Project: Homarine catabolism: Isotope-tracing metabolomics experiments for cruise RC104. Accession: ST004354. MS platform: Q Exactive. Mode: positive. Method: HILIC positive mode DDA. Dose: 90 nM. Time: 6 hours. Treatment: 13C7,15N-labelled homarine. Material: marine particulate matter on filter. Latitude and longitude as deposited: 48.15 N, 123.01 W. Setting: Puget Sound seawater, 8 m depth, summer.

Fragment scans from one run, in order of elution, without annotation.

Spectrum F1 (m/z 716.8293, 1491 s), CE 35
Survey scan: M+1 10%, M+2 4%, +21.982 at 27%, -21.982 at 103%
128.9536	100
340.8818	6
446.8463	23
486.8388	56
499.8286	8

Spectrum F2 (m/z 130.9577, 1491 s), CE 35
62.9825	18
130.9579	100

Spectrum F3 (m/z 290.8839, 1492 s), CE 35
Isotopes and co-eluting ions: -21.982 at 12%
128.9536	9
144.9274	100
290.8840	7

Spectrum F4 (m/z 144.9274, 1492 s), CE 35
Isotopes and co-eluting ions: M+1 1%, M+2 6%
55.0822	1
55.3914	1
67.7368	1
68.2146	2
73.5481	2
75.7211	1
88.2848	1
144.9275	100

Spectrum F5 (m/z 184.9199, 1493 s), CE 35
128.9536	14
144.9274	100

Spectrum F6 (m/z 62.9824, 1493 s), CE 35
56.3426	1
62.9825	100

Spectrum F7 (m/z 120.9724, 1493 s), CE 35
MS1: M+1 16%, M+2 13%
54.9208	6
62.9825	100
72.9063	9
102.0959	8
120.9725	34

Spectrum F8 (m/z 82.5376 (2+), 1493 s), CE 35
71.0298	100
71.5300	8
80.0350	26
82.5377	4
100.0248	6
118.0353	5

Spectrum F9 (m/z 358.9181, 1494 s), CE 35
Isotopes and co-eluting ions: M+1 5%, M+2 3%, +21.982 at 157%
128.9536	100
146.9256	5
234.9178	4
340.8819	11

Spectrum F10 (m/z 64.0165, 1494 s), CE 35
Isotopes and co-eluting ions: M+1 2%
51.1120	94
54.2330	100

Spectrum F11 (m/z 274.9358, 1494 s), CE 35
128.9536	100
234.9177	5

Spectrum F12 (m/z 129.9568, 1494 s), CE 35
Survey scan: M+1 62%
62.9825	18
129.9570	100

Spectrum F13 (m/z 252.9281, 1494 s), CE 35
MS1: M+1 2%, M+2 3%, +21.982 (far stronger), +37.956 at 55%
128.9536	100
146.9256	10
226.9363	6
234.9177	7

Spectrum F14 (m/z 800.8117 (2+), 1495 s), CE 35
128.9537	65
552.8107	100
976.6680	16

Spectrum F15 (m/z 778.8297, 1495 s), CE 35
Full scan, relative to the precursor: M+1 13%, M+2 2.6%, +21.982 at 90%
128.9536	66
340.8820	10
446.8463	31
486.8387	100
504.8496	5

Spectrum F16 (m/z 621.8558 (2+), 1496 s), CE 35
128.9536	100
413.8601	84
414.3621	5
658.7749	26
698.7675	28

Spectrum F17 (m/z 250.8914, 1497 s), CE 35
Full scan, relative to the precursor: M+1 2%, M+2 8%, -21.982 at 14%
128.9536	7
144.9274	100

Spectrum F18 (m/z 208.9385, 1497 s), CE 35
128.9536	100

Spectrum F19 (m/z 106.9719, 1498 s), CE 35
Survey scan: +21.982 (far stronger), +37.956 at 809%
50.2173	36
57.2837	44
59.5074	37
61.8801	40
87.5608	46
91.0548	100
99.9079	40
100.8425	38

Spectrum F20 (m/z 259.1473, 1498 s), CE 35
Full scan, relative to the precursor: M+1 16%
128.9536	100

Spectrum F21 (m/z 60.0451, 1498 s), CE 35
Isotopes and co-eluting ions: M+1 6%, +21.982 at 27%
60.0452	100

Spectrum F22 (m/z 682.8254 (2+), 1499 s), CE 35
122.9457	6
128.9536	49
144.9274	6
496.8204	8
658.7757	9
764.7396	20
870.7035	48
888.7141	49
910.6958	100
911.6991	5

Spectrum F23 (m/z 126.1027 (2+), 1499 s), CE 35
59.0612	43
68.0502	42
70.0658	13
82.0657	10
85.0514	18
85.0766	14
86.0844	12
109.0764	35
123.6691	8
126.1027	100

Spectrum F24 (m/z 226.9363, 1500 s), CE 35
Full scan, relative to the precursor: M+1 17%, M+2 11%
128.9536	100

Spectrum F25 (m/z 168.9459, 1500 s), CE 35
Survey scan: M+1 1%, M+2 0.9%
128.9536	100

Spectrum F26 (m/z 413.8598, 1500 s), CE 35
128.9536	100
